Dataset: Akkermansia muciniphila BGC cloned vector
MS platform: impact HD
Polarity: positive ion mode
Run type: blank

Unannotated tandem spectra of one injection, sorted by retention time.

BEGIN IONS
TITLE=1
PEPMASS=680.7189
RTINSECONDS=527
108.086 3
117.093 4
438.289 5
496.327 4
525.352 5
554.370 3
677.209 4
677.463 3
677.715 3
680.717 100
END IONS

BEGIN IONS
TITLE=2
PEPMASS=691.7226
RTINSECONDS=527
380.247 2
409.270 3
496.334 2
554.376 2
641.433 1
688.222 2
688.468 2
688.707 1
688.971 1
691.723 100
END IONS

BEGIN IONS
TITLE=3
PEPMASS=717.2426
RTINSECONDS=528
117.092 6
186.125 5
233.177 6
409.271 4
525.353 4
713.740 6
713.982 12
714.236 9
714.476 5
717.240 100
END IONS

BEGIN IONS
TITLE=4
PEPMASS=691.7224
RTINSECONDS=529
117.090 2
215.145 2
409.274 2
467.308 2
525.353 2
554.369 2
688.214 1
688.469 3
688.972 1
691.723 100
END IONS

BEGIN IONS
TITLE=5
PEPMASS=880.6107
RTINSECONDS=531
117.092 2
157.123 2
175.131 1
409.269 1
438.288 2
467.309 2
496.333 2
583.390 1
853.580 2
880.611 100
END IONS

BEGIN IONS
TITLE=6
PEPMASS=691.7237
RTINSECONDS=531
117.092 2
411.272 1
460.299 2
467.308 3
496.333 3
525.353 1
554.371 2
583.393 2
663.450 2
691.723 100
END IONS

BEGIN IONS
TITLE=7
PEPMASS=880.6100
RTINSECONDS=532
99.080 1
117.092 2
438.286 1
447.292 1
467.311 1
496.329 2
496.829 1
525.349 1
612.411 1
880.611 100
END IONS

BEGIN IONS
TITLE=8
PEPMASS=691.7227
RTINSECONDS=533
351.226 1
431.279 1
438.287 2
467.313 2
496.330 2
547.365 1
688.220 2
688.470 2
688.718 1
691.723 100
END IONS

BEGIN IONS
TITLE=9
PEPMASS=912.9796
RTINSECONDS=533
438.288 47
467.310 67
496.333 49
525.349 43
554.373 36
909.629 85
909.960 100
910.298 96
910.629 69
910.967 43
END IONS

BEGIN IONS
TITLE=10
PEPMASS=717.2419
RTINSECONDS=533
117.091 5
157.122 5
175.134 4
233.174 3
409.266 3
713.738 5
713.988 10
714.238 8
714.491 7
717.240 100
END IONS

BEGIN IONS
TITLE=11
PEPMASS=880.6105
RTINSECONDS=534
175.134 2
409.267 2
438.290 2
467.311 2
496.329 2
554.374 2
583.395 2
583.899 2
861.271 2
880.611 100
END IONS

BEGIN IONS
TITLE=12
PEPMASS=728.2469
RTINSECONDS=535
117.093 1
409.266 1
496.334 1
525.351 1
583.396 1
724.742 3
724.992 3
725.243 2
725.496 1
728.246 100
END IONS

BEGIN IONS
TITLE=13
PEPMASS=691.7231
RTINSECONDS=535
373.237 1
409.266 2
438.288 2
467.309 2
554.372 2
554.877 1
688.219 2
688.467 2
688.721 2
691.723 100
END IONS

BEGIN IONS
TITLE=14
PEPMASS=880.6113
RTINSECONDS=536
115.075 1
117.091 2
175.133 2
438.290 1
496.330 2
525.352 2
554.369 1
583.394 1
853.589 1
880.611 100
END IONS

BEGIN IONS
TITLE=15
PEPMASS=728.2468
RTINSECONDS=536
99.082 1
117.091 2
409.268 1
467.306 1
554.370 2
724.745 3
724.992 2
725.244 3
725.491 2
728.247 100
END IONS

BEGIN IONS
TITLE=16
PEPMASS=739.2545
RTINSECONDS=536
87.045 2
117.091 2
380.246 2
438.288 2
467.311 3
496.329 3
735.755 4
735.999 3
736.254 4
739.253 100
END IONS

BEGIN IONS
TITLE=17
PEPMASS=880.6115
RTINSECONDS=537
117.091 2
175.133 1
409.270 1
438.288 2
467.309 2
496.327 2
525.354 2
554.375 2
583.393 2
880.612 100
END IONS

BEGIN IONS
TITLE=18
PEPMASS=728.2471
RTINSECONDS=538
117.090 1
175.134 1
409.266 2
438.289 1
496.833 1
724.746 2
724.991 3
725.246 2
725.498 1
728.247 100
END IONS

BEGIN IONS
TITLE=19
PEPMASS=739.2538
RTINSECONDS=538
467.307 2
525.351 2
554.370 3
612.409 2
728.493 2
735.750 2
736.002 3
736.248 4
736.500 2
739.253 100
END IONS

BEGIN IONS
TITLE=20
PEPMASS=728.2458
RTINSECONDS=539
117.091 1
409.266 1
467.309 1
496.328 1
583.395 1
724.739 2
724.990 3
725.244 3
725.490 1
728.247 100
END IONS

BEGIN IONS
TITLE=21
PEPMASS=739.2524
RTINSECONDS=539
117.091 2
409.269 2
438.288 2
467.310 3
728.504 2
735.749 3
735.997 3
736.250 3
736.500 2
739.253 100
END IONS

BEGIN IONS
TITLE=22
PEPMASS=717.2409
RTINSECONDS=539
117.091 2
175.133 2
438.290 2
467.311 3
713.736 5
713.986 7
714.235 6
714.486 3
714.730 2
717.240 100
END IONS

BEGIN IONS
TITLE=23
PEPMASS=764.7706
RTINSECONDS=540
117.093 3
728.249 4
728.499 4
750.517 3
761.267 10
761.517 8
761.769 11
762.016 4
762.265 3
764.769 100
END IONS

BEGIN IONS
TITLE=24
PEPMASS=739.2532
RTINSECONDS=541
117.091 2
438.287 2
467.311 2
641.432 2
735.745 3
735.997 4
736.245 3
736.497 2
737.496 2
739.253 100
END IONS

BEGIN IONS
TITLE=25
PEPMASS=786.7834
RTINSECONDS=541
438.287 2
467.311 3
783.280 4
783.535 7
783.778 2
783.873 5
784.030 3
784.205 4
784.540 4
786.784 100
END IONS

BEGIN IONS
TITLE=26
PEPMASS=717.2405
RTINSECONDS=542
117.091 2
175.133 2
409.267 2
467.815 2
525.354 2
713.738 5
713.987 5
714.235 6
714.481 3
717.239 100
END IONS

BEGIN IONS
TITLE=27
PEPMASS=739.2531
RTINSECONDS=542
117.091 2
409.268 2
467.309 2
496.330 2
728.244 2
728.498 2
735.751 4
736.002 3
736.254 5
739.253 100
END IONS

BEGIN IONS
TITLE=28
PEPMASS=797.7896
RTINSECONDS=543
117.091 5
186.125 4
496.331 5
554.374 4
764.768 5
776.028 6
794.288 4
794.534 8
794.790 5
797.789 100
END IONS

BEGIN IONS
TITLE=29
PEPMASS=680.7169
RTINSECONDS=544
117.091 1
186.124 1
438.290 2
496.331 2
496.833 1
525.350 2
677.219 2
677.459 3
677.713 2
680.716 100
END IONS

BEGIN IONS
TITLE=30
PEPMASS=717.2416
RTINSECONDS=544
117.090 2
175.132 2
186.125 1
702.730 1
713.736 6
713.986 5
714.234 5
714.486 3
714.737 2
717.240 100
END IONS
